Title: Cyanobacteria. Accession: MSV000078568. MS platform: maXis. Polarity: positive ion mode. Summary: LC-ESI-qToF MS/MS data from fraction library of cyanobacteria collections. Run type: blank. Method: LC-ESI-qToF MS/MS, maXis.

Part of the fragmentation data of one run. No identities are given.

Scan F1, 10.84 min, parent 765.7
{95.1, 61}|{102.0, 58}|{123.8, 52}|{142.1, 51}|{157.1, 57}|{159.0, 66}|{175.2, 51}|{199.0, 49}|{199.2, 49}|{225.5, 50}|{227.0, 205}|{243.9, 52}|{251.2, 68}|{288.9, 76}|{313.3, 87}|{314.3, 60}|{325.3, 57}|{362.9, 117}|{364.9, 71}|{386.3, 51}|{430.9, 95}|{431.0, 60}|{441.3, 57}|{483.0, 52}|{497.3, 119}|{498.3, 109}|{499.3, 71}|{509.3, 126}|{510.3, 74}|{511.3, 140}|{550.9, 61}|{693.6, 54}|{701.1, 78}|{763.5, 61}|{765.4, 79}|{765.6, 999}

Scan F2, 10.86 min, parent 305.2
{172.1, 84}|{205.0, 60}|{217.8, 63}|{235.1, 55}|{238.9, 56}|{247.1, 45}|{269.9, 61}|{270.0, 60}|{303.2, 108}|{303.2, 58}|{305.2, 999}|{305.3, 60}

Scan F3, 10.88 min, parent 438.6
{154.1, 38}|{186.9, 46}|{227.0, 43}|{242.3, 61}|{292.1, 38}|{294.3, 45}|{314.5, 69}|{346.0, 41}|{363.9, 37}|{372.2, 39}|{399.2, 42}|{400.9, 38}|{436.2, 39}|{438.2, 50}|{438.3, 40}|{438.5, 999}|{438.6, 59}|{438.8, 40}

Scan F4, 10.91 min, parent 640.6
{159.0, 21}|{177.1, 19}|{214.2, 40}|{243.9, 18}|{283.3, 26}|{284.8, 17}|{311.3, 18}|{330.2, 23}|{362.9, 28}|{370.8, 18}|{371.2, 16}|{404.9, 18}|{430.9, 26}|{434.3, 16}|{435.7, 20}|{467.3, 17}|{472.9, 17}|{507.1, 24}|{573.8, 16}|{592.3, 17}|{595.1, 20}|{597.1, 19}|{610.0, 18}|{611.4, 17}|{629.5, 16}|{637.4, 20}|{637.5, 16}|{638.4, 16}|{638.4, 25}|{638.5, 30}|{638.5, 30}|{639.0, 44}|{640.3, 29}|{640.4, 999}|{640.6, 29}|{640.9, 567}

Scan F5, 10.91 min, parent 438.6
{127.1, 49}|{159.0, 42}|{181.1, 50}|{186.2, 32}|{214.3, 28}|{242.1, 50}|{270.3, 38}|{287.0, 51}|{301.2, 32}|{314.2, 41}|{371.2, 70}|{371.5, 53}|{372.2, 31}|{397.2, 35}|{400.0, 41}|{403.1, 48}|{405.8, 32}|{438.2, 37}|{438.4, 26}|{438.5, 999}

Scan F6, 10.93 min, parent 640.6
{173.2, 27}|{201.0, 25}|{214.7, 27}|{227.0, 55}|{232.9, 34}|{252.9, 29}|{284.3, 30}|{284.8, 31}|{301.2, 33}|{310.3, 29}|{320.9, 32}|{341.3, 31}|{352.9, 25}|{371.2, 25}|{430.9, 28}|{431.9, 25}|{483.5, 25}|{508.1, 28}|{553.3, 24}|{570.8, 28}|{571.3, 32}|{578.8, 24}|{605.3, 25}|{610.4, 24}|{611.4, 29}|{611.9, 29}|{637.4, 25}|{637.4, 35}|{638.0, 38}|{638.5, 28}|{638.7, 46}|{639.0, 53}|{640.4, 954}|{640.7, 27}|{640.8, 25}|{640.9, 999}

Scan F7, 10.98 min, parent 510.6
{132.2, 50}|{227.0, 155}|{240.3, 41}|{242.9, 41}|{254.3, 56}|{256.3, 51}|{258.3, 55}|{262.9, 57}|{270.3, 62}|{278.3, 49}|{282.3, 86}|{283.3, 45}|{285.3, 60}|{296.8, 59}|{306.9, 80}|{308.9, 46}|{310.0, 45}|{352.4, 46}|{388.9, 49}|{441.3, 46}|{449.8, 44}|{456.9, 45}|{463.1, 48}|{465.4, 42}|{473.0, 51}|{492.6, 36}|{507.3, 46}|{507.5, 45}|{508.2, 41}|{508.2, 66}|{508.3, 38}|{508.6, 797}|{510.4, 93}|{510.5, 46}|{510.6, 999}|{510.8, 102}

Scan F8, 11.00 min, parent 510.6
{90.8, 29}|{123.8, 34}|{184.9, 27}|{194.7, 28}|{226.9, 46}|{232.4, 40}|{241.3, 30}|{242.9, 31}|{244.9, 29}|{249.6, 41}|{252.3, 29}|{254.3, 121}|{270.3, 29}|{282.3, 65}|{283.3, 36}|{296.9, 32}|{306.9, 47}|{307.1, 38}|{309.9, 32}|{315.2, 28}|{319.1, 28}|{359.5, 36}|{425.2, 34}|{441.3, 47}|{442.1, 28}|{467.8, 35}|{469.4, 30}|{492.5, 127}|{508.3, 36}|{508.6, 779}|{508.7, 28}|{510.3, 34}|{510.3, 55}|{510.4, 30}|{510.6, 999}|{510.8, 69}

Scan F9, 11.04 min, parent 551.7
{93.1, 373}|{110.1, 298}|{159.1, 321}|{183.0, 328}|{254.3, 276}|{282.3, 313}|{283.3, 365}|{285.3, 343}|{288.3, 298}|{314.2, 358}|{327.2, 283}|{337.2, 365}|{340.4, 291}|{351.0, 283}|{418.8, 283}|{441.3, 373}|{445.3, 276}|{457.3, 291}|{465.3, 291}|{482.4, 276}|{492.5, 999}|{508.5, 283}|{511.0, 283}|{519.4, 410}|{519.9, 291}|{535.5, 276}|{548.3, 336}|{548.5, 350}|{548.6, 343}|{549.2, 276}|{549.4, 268}|{549.8, 395}|{551.3, 872}|{551.4, 306}|{551.6, 805}

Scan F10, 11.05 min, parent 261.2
{75.7, 35}|{81.9, 30}|{91.0, 46}|{96.0, 37}|{127.2, 34}|{127.9, 59}|{135.0, 45}|{177.4, 38}|{179.0, 41}|{179.3, 42}|{181.0, 85}|{189.7, 61}|{190.9, 39}|{191.0, 34}|{214.0, 34}|{215.0, 36}|{218.1, 36}|{219.1, 43}|{222.0, 32}|{224.9, 40}|{239.6, 34}|{259.0, 43}|{259.1, 33}|{259.1, 57}|{259.1, 59}|{259.2, 37}|{259.3, 27}|{261.0, 37}|{261.0, 27}|{261.1, 999}|{261.2, 34}

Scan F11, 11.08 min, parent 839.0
{145.1, 106}|{159.0, 173}|{185.1, 87}|{197.1, 91}|{201.0, 91}|{226.9, 999}|{227.0, 85}|{228.0, 140}|{229.5, 87}|{243.2, 91}|{243.9, 91}|{249.2, 112}|{262.1, 100}|{263.2, 100}|{266.0, 89}|{294.9, 89}|{362.9, 138}|{363.0, 83}|{363.9, 116}|{366.9, 124}|{390.2, 87}|{430.9, 455}|{498.9, 81}|{523.3, 91}|{551.6, 100}|{566.9, 355}|{583.3, 223}|{603.9, 93}|{624.5, 79}|{637.4, 85}|{702.9, 209}|{770.8, 100}|{771.4, 89}|{836.6, 132}|{837.5, 106}|{838.6, 120}

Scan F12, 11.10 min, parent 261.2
{49.9, 58}|{110.7, 56}|{123.9, 66}|{173.7, 59}|{175.8, 58}|{181.0, 58}|{205.1, 58}|{259.1, 56}|{259.3, 53}|{261.1, 999}|{261.2, 77}
